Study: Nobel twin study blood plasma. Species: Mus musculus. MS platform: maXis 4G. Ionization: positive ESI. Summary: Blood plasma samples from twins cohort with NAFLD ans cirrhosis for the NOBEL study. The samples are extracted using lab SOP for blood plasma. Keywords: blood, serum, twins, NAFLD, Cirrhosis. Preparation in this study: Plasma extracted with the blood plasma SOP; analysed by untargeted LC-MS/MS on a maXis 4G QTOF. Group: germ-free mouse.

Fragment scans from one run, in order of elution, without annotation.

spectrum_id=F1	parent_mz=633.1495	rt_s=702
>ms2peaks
- 633.150 ; intensité 100
- 631.332 ; intensité 15
- 631.435 ; intensité 11
- 226.041 ; intensité 10
- 373.113 ; intensité 10
- 431.082 ; intensité 8
- 364.014 ; intensité 8
- 630.440 ; intensité 8
- 322.240 ; intensité 8
- 343.018 ; intensité 7
- 375.167 ; intensité 7
- 182.092 ; intensité 7
- 479.709 ; intensité 7
- 122.071 ; intensité 7
- 146.033 ; intensité 7
- 623.123 ; intensité 7
- 309.133 ; intensité 6
- 357.074 ; intensité 6
- 299.069 ; intensité 6
- 140.067 ; intensité 6
- 566.058 ; intensité 6
- 401.085 ; intensité 6
- 615.592 ; intensité 6
- 129.115 ; intensité 6
- 209.081 ; intensité 6
- 281.105 ; intensité 6
- 574.192 ; intensité 6
- 607.342 ; intensité 6
- 181.085 ; intensité 5
- 267.123 ; intensité 5
- 313.824 ; intensité 5
- 319.106 ; intensité 5
- 338.128 ; intensité 5
- 407.180 ; intensité 5
- 566.242 ; intensité 5
- 210.996 ; intensité 5
//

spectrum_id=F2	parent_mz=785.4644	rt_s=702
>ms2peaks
- 785.464 ; intensité 100
- 373.702 ; intensité 18
- 443.241 ; intensité 18
- 542.108 ; intensité 16
- 782.190 ; intensité 16
- 315.149 ; intensité 14
- 783.228 ; intensité 13
- 249.177 ; intensité 13
- 290.821 ; intensité 13
- 542.631 ; intensité 12
- 409.054 ; intensité 11
- 520.036 ; intensité 11
- 369.793 ; intensité 11
- 101.070 ; intensité 10
- 162.908 ; intensité 10
- 113.062 ; intensité 10
- 193.117 ; intensité 10
- 451.229 ; intensité 10
- 549.268 ; intensité 10
- 82.946 ; intensité 10
- 99.081 ; intensité 10
- 345.141 ; intensité 10
- 347.195 ; intensité 10
- 351.948 ; intensité 10
- 389.229 ; intensité 10
- 472.350 ; intensité 10
- 495.404 ; intensité 10
- 616.071 ; intensité 10
- 690.234 ; intensité 10
- 177.093 ; intensité 9
- 397.100 ; intensité 9
- 442.962 ; intensité 9
- 637.360 ; intensité 9
- 698.674 ; intensité 9
- 782.519 ; intensité 9
- 123.118 ; intensité 9
//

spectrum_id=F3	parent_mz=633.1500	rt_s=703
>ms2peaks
- 633.150 ; intensité 100
- 373.097 ; intensité 8
- 357.075 ; intensité 6
- 223.066 ; intensité 5
- 299.066 ; intensité 5
- 372.099 ; intensité 4
- 447.119 ; intensité 4
- 268.988 ; intensité 4
- 371.113 ; intensité 4
- 374.096 ; intensité 4
- 225.038 ; intensité 4
- 359.030 ; intensité 4
- 375.094 ; intensité 3
- 355.069 ; intensité 3
- 282.050 ; intensité 3
- 267.028 ; intensité 3
- 287.005 ; intensité 3
- 285.013 ; intensité 3
- 227.039 ; intensité 2
- 224.065 ; intensité 2
- 283.047 ; intensité 2
- 267.999 ; intensité 2
- 270.974 ; intensité 2
- 631.482 ; intensité 2
- 207.031 ; intensité 2
- 323.847 ; intensité 2
- 202.875 ; intensité 2
- 226.039 ; intensité 2
- 297.087 ; intensité 2
- 361.029 ; intensité 2
- 415.989 ; intensité 2
- 301.058 ; intensité 2
- 179.191 ; intensité 2
- 329.223 ; intensité 2
- 269.981 ; intensité 2
- 196.070 ; intensité 2
//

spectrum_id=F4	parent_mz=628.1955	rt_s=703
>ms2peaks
- 371.101 ; intensité 100
- 355.071 ; intensité 58
- 223.064 ; intensité 54
- 225.045 ; intensité 49
- 207.033 ; intensité 38
- 372.106 ; intensité 37
- 266.997 ; intensité 32
- 285.011 ; intensité 30
- 373.098 ; intensité 29
- 299.064 ; intensité 25
- 281.051 ; intensité 25
- 356.072 ; intensité 22
- 297.085 ; intensité 20
- 445.122 ; intensité 18
- 357.070 ; intensité 17
- 283.031 ; intensité 12
- 359.027 ; intensité 12
- 149.044 ; intensité 11
- 286.012 ; intensité 11
- 429.095 ; intensité 10
- 447.118 ; intensité 10
- 265.021 ; intensité 9
- 300.064 ; intensité 8
- 224.061 ; intensité 8
- 341.017 ; intensité 7
- 248.990 ; intensité 7
- 268.001 ; intensité 6
- 358.063 ; intensité 6
- 446.118 ; intensité 6
- 167.056 ; intensité 6
- 191.006 ; intensité 6
- 343.001 ; intensité 6
- 625.351 ; intensité 6
- 295.150 ; intensité 5
- 226.046 ; intensité 5
- 268.986 ; intensité 5
//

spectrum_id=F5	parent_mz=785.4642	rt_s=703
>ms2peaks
- 785.462 ; intensité 100
- 360.382 ; intensité 13
- 427.255 ; intensité 13
- 299.151 ; intensité 12
- 164.089 ; intensité 12
- 179.032 ; intensité 11
- 667.676 ; intensité 11
- 321.321 ; intensité 11
- 101.073 ; intensité 10
- 467.225 ; intensité 10
- 379.209 ; intensité 10
- 427.217 ; intensité 10
- 90.063 ; intensité 10
- 137.060 ; intensité 10
- 181.085 ; intensité 10
- 255.127 ; intensité 10
- 413.219 ; intensité 9
- 267.024 ; intensité 9
- 313.152 ; intensité 9
- 109.102 ; intensité 9
- 179.105 ; intensité 9
- 745.666 ; intensité 9
- 123.077 ; intensité 8
- 97.100 ; intensité 8
- 227.128 ; intensité 8
- 265.148 ; intensité 8
- 485.010 ; intensité 8
- 608.769 ; intensité 8
- 446.231 ; intensité 8
- 309.021 ; intensité 8
- 358.149 ; intensité 8
- 266.253 ; intensité 7
- 272.926 ; intensité 7
- 419.216 ; intensité 7
- 219.001 ; intensité 7
- 223.096 ; intensité 7
//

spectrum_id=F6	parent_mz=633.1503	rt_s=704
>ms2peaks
- 633.150 ; intensité 100
- 373.101 ; intensité 7
- 223.067 ; intensité 7
- 372.100 ; intensité 6
- 357.069 ; intensité 5
- 371.099 ; intensité 5
- 225.046 ; intensité 4
- 355.067 ; intensité 4
- 374.100 ; intensité 3
- 301.062 ; intensité 3
- 285.008 ; intensité 3
- 358.071 ; intensité 3
- 287.004 ; intensité 3
- 356.071 ; intensité 3
- 447.118 ; intensité 2
- 375.093 ; intensité 2
- 282.050 ; intensité 2
- 286.008 ; intensité 2
- 299.064 ; intensité 2
- 209.031 ; intensité 1
- 300.066 ; intensité 1
- 227.044 ; intensité 1
- 361.033 ; intensité 1
- 446.126 ; intensité 1
- 298.084 ; intensité 1
- 91.061 ; intensité 1
- 268.983 ; intensité 1
- 359.029 ; intensité 1
- 211.003 ; intensité 1
- 373.049 ; intensité 1
- 283.047 ; intensité 1
- 123.042 ; intensité 1
- 179.107 ; intensité 1
- 445.118 ; intensité 1
- 448.125 ; intensité 1
- 360.025 ; intensité 1
//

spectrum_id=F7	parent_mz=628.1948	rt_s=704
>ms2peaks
- 371.102 ; intensité 100
- 372.103 ; intensité 51
- 355.072 ; intensité 48
- 223.065 ; intensité 43
- 299.062 ; intensité 38
- 373.098 ; intensité 32
- 225.045 ; intensité 30
- 285.008 ; intensité 28
- 207.034 ; intensité 25
- 281.054 ; intensité 20
- 445.119 ; intensité 19
- 356.074 ; intensité 18
- 266.996 ; intensité 17
- 357.070 ; intensité 13
- 224.067 ; intensité 13
- 300.063 ; intensité 12
- 359.029 ; intensité 12
- 167.058 ; intensité 10
- 226.042 ; intensité 10
- 298.082 ; intensité 9
- 268.002 ; intensité 9
- 360.027 ; intensité 8
- 209.013 ; intensité 8
- 282.054 ; intensité 8
- 286.011 ; intensité 8
- 297.080 ; intensité 8
- 429.083 ; intensité 7
- 149.046 ; intensité 7
- 265.021 ; intensité 7
- 250.969 ; intensité 7
- 625.329 ; intensité 6
- 446.116 ; intensité 6
- 191.004 ; intensité 6
- 341.018 ; intensité 5
- 147.066 ; intensité 5
- 268.980 ; intensité 5
//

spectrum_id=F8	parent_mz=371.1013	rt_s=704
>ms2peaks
- 129.057 ; intensité 100
- 355.066 ; intensité 65
- 299.061 ; intensité 43
- 285.008 ; intensité 38
- 147.065 ; intensité 31
- 111.046 ; intensité 29
- 371.099 ; intensité 27
- 265.018 ; intensité 20
- 267.004 ; intensité 20
- 281.148 ; intensité 19
- 83.054 ; intensité 18
- 283.032 ; intensité 18
- 123.042 ; intensité 16
- 248.991 ; intensité 15
- 249.988 ; intensité 14
- 254.007 ; intensité 14
- 155.069 ; intensité 13
- 326.769 ; intensité 13
- 369.291 ; intensité 13
- 288.019 ; intensité 13
- 90.978 ; intensité 12
- 181.979 ; intensité 12
- 175.111 ; intensité 12
- 368.178 ; intensité 12
- 339.039 ; intensité 12
- 361.872 ; intensité 12
- 266.019 ; intensité 11
- 281.044 ; intensité 11
- 286.005 ; intensité 11
- 95.089 ; intensité 11
- 155.107 ; intensité 11
- 197.080 ; intensité 11
- 264.987 ; intensité 10
- 308.179 ; intensité 10
- 311.320 ; intensité 10
- 356.062 ; intensité 10
//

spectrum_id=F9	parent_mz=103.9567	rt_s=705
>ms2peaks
- 93.958 ; intensité 100
- 103.958 ; intensité 75
- 92.948 ; intensité 45
//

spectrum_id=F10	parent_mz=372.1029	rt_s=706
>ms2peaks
- 129.055 ; intensité 100
- 355.063 ; intensité 39
- 147.072 ; intensité 34
- 356.063 ; intensité 30
- 267.002 ; intensité 18
- 357.045 ; intensité 15
- 357.199 ; intensité 15
- 103.068 ; intensité 14
- 285.128 ; intensité 14
- 123.079 ; intensité 13
- 130.060 ; intensité 12
- 283.259 ; intensité 12
- 368.287 ; intensité 12
- 265.017 ; intensité 12
- 340.216 ; intensité 12
- 331.761 ; intensité 12
- 332.932 ; intensité 12
- 357.084 ; intensité 12
- 268.985 ; intensité 11
- 97.068 ; intensité 11
- 198.087 ; intensité 11
- 355.234 ; intensité 11
- 315.111 ; intensité 11
- 194.999 ; intensité 10
- 291.236 ; intensité 10
- 101.062 ; intensité 10
- 159.066 ; intensité 10
- 232.068 ; intensité 10
- 110.105 ; intensité 10
- 133.088 ; intensité 10
- 331.302 ; intensité 10
- 102.064 ; intensité 10
- 254.097 ; intensité 10
- 311.950 ; intensité 10
- 370.369 ; intensité 10
- 101.043 ; intensité 9
//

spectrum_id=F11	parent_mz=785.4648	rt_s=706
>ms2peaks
- 785.461 ; intensité 100
- 221.114 ; intensité 20
- 184.071 ; intensité 19
- 527.857 ; intensité 17
- 712.436 ; intensité 17
- 229.008 ; intensité 15
- 210.119 ; intensité 15
- 181.118 ; intensité 13
- 133.082 ; intensité 13
- 783.210 ; intensité 13
- 217.043 ; intensité 12
- 211.942 ; intensité 12
- 237.035 ; intensité 12
- 265.137 ; intensité 11
- 457.216 ; intensité 11
- 181.083 ; intensité 11
- 205.022 ; intensité 11
- 253.017 ; intensité 11
- 384.913 ; intensité 11
- 456.207 ; intensité 11
- 655.401 ; intensité 11
- 290.103 ; intensité 10
- 329.154 ; intensité 10
- 375.295 ; intensité 10
- 191.093 ; intensité 10
- 287.138 ; intensité 10
- 317.092 ; intensité 10
- 363.255 ; intensité 10
- 390.190 ; intensité 10
- 667.346 ; intensité 10
- 139.148 ; intensité 10
- 179.986 ; intensité 10
- 302.882 ; intensité 10
- 330.172 ; intensité 10
- 363.192 ; intensité 10
- 693.440 ; intensité 10
//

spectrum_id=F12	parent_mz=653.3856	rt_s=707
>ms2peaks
- 653.390 ; intensité 100
- 87.044 ; intensité 11
- 82.944 ; intensité 7
- 640.344 ; intensité 6
- 207.106 ; intensité 6
- 650.288 ; intensité 6
- 230.045 ; intensité 6
- 261.147 ; intensité 6
- 439.761 ; intensité 6
- 462.213 ; intensité 6
- 649.870 ; intensité 6
- 167.178 ; intensité 5
- 117.958 ; intensité 5
- 183.064 ; intensité 5
- 199.063 ; intensité 5
- 214.076 ; intensité 5
- 216.028 ; intensité 5
- 169.047 ; intensité 5
- 193.102 ; intensité 5
- 209.076 ; intensité 5
- 370.908 ; intensité 5
- 403.180 ; intensité 5
- 206.985 ; intensité 5
- 296.160 ; intensité 5
- 638.548 ; intensité 5
- 295.159 ; intensité 5
- 404.197 ; intensité 5
- 360.015 ; intensité 5
- 131.007 ; intensité 4
- 229.100 ; intensité 4
- 371.105 ; intensité 4
- 374.195 ; intensité 4
- 309.134 ; intensité 4
- 321.201 ; intensité 4
- 491.327 ; intensité 4
- 617.140 ; intensité 4
//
